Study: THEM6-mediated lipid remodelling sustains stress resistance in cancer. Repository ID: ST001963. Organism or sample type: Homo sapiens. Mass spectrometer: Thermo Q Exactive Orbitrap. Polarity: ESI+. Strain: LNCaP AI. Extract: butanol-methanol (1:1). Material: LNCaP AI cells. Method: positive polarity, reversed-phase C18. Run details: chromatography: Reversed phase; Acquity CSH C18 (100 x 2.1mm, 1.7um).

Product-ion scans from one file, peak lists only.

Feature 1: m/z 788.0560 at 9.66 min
{pic 184.0735 / 100}

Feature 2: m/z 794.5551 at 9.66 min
{pic 132.1385 / 100 | pic 134.1491 / 12 | pic 164.0087 / 53 | pic 184.0745 / 17 | pic 352.3158 / 11 | pic 383.3107 / 12 | pic 629.8062 / 13 | pic 653.5402 / 99 | pic 658.8293 / 15 | pic 751.5128 / 14}

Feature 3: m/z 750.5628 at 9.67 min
{pic 88.1122 / 100}

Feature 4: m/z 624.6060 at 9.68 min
{pic 51.9345 / 3 | pic 59.0608 / 100 | pic 79.0712 / 5 | pic 88.1112 / 4 | pic 128.0915 / 4 | pic 145.0526 / 5 | pic 397.1761 / 5}

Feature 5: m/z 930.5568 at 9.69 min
{pic 69.0584 / 15 | pic 101.9628 / 17 | pic 181.8374 / 16 | pic 518.1929 / 17 | pic 534.4532 / 19 | pic 627.5328 / 27 | pic 715.8038 / 21 | pic 751.5171 / 29 | pic 810.5932 / 100}

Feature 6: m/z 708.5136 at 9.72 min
{pic 61.0939 / 17 | pic 89.0815 / 17 | pic 120.1593 / 16 | pic 365.0883 / 20 | pic 495.2661 / 62 | pic 551.3273 / 95 | pic 607.3904 / 100 | pic 663.4480 / 79}

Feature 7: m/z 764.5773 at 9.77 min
{pic 102.1280 / 100 | pic 184.0739 / 9 | pic 185.0763 / 6 | pic 236.2378 / 21 | pic 264.2684 / 19 | pic 425.8862 / 5 | pic 469.5421 / 5 | pic 631.6313 / 5 | pic 741.1285 / 5 | pic 757.3842 / 6}

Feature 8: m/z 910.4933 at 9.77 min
{pic 84.9243 / 5 | pic 115.1193 / 4 | pic 236.0645 / 4 | pic 247.9872 / 4 | pic 281.2337 / 5 | pic 381.1120 / 4 | pic 790.5355 / 100 | pic 864.5626 / 6}

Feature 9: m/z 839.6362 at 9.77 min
{pic 184.0735 / 100 | pic 185.0773 / 5}

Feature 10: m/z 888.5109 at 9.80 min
{pic 367.0950 / 2 | pic 441.2328 / 3 | pic 506.2605 / 4 | pic 542.5552 / 2 | pic 625.7480 / 2 | pic 707.4422 / 2 | pic 790.5341 / 100 | pic 791.5297 / 3}

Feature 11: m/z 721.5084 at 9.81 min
{pic 59.0608 / 100 | pic 82.0998 / 8 | pic 184.0735 / 14 | pic 584.9730 / 8}

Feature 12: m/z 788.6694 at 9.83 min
{pic 184.0736 / 100}

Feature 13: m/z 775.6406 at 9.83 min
{pic 59.0608 / 8 | pic 184.0734 / 100 | pic 185.0771 / 13 | pic 634.5791 / 17 | pic 775.6359 / 2}

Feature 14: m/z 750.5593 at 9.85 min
{pic 88.1122 / 100 | pic 184.0735 / 42 | pic 185.0772 / 9 | pic 186.0782 / 3 | pic 607.5608 / 2 | pic 608.5638 / 3 | pic 609.5621 / 10}

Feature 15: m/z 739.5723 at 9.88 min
{pic 57.0090 / 2 | pic 59.0496 / 2 | pic 236.2387 / 3 | pic 264.2694 / 2 | pic 366.0132 / 2 | pic 593.1135 / 2 | pic 739.5701 / 100}

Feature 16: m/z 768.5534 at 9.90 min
{pic 88.1122 / 4 | pic 120.9663 / 39 | pic 164.0083 / 100 | pic 184.0738 / 7 | pic 544.5287 / 4 | pic 595.2586 / 4 | pic 605.5513 / 34 | pic 627.5297 / 52 | pic 725.5053 / 23 | pic 768.5521 / 30}

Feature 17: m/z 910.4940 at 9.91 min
{pic 234.2585 / 9 | pic 275.9637 / 10 | pic 753.0115 / 11 | pic 790.5405 / 100}

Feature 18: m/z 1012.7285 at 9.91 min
{pic 90.0364 / 4 | pic 120.8951 / 4 | pic 148.0494 / 4 | pic 173.1859 / 4 | pic 262.2532 / 7 | pic 379.2036 / 6 | pic 899.1943 / 5 | pic 1007.4644 / 5 | pic 1012.7269 / 100}

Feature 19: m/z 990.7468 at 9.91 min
{pic 300.2891 / 12 | pic 359.2424 / 10 | pic 396.1832 / 9 | pic 480.0739 / 9 | pic 498.5225 / 9 | pic 522.8774 / 8 | pic 541.2139 / 10 | pic 580.7401 / 10 | pic 648.6258 / 100 | pic 666.6414 / 35}

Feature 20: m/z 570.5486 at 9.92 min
{pic 81.0701 / 7 | pic 89.0599 / 9 | pic 95.0858 / 10 | pic 109.1015 / 8 | pic 135.1174 / 8 | pic 225.2215 / 9 | pic 272.2940 / 10 | pic 323.8665 / 7 | pic 451.1912 / 9 | pic 570.5512 / 100}

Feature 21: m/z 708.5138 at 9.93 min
{pic 60.9619 / 14 | pic 249.2983 / 17 | pic 327.3929 / 18 | pic 357.1249 / 18 | pic 421.7408 / 19 | pic 495.2668 / 38 | pic 529.0172 / 21 | pic 551.3299 / 99 | pic 607.3916 / 100 | pic 663.4545 / 62}

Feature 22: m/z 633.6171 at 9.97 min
{pic 84.5657 / 84 | pic 84.7193 / 88 | pic 85.4406 / 80 | pic 91.5483 / 80 | pic 97.2247 / 81 | pic 118.7614 / 100 | pic 134.1035 / 85 | pic 173.8358 / 81 | pic 277.6268 / 97 | pic 487.8766 / 94}

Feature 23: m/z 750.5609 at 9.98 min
{pic 88.1122 / 100}

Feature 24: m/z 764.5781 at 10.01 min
{pic 63.8856 / 3 | pic 71.0707 / 4 | pic 76.9954 / 3 | pic 102.1013 / 4 | pic 102.1279 / 100 | pic 258.7543 / 4 | pic 262.2525 / 8 | pic 262.8157 / 4}

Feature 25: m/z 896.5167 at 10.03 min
{pic 143.8336 / 4 | pic 602.0290 / 4 | pic 694.3311 / 3 | pic 711.6314 / 5 | pic 798.4034 / 5 | pic 798.5399 / 100}

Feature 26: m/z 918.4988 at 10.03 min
{pic 67.0421 / 4 | pic 68.2185 / 3 | pic 71.3952 / 4 | pic 91.3750 / 11 | pic 116.6171 / 4 | pic 126.6505 / 4 | pic 200.4158 / 4 | pic 560.7004 / 5 | pic 798.5383 / 100}

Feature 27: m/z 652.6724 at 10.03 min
{pic 76.9811 / 4 | pic 88.1122 / 100 | pic 179.1606 / 4 | pic 554.6550 / 4 | pic 609.4285 / 5}

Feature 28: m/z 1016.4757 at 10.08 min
{pic 75.9598 / 7 | pic 77.0937 / 7 | pic 150.9421 / 8 | pic 252.1918 / 9 | pic 328.8377 / 9 | pic 798.5336 / 100 | pic 918.4890 / 37}

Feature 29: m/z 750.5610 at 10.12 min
{pic 88.1122 / 81 | pic 184.0735 / 100 | pic 185.0772 / 22 | pic 186.0780 / 8}

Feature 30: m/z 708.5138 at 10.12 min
{pic 218.9021 / 14 | pic 495.2620 / 22 | pic 551.3295 / 74 | pic 604.5407 / 15 | pic 607.3930 / 100 | pic 663.4510 / 55}
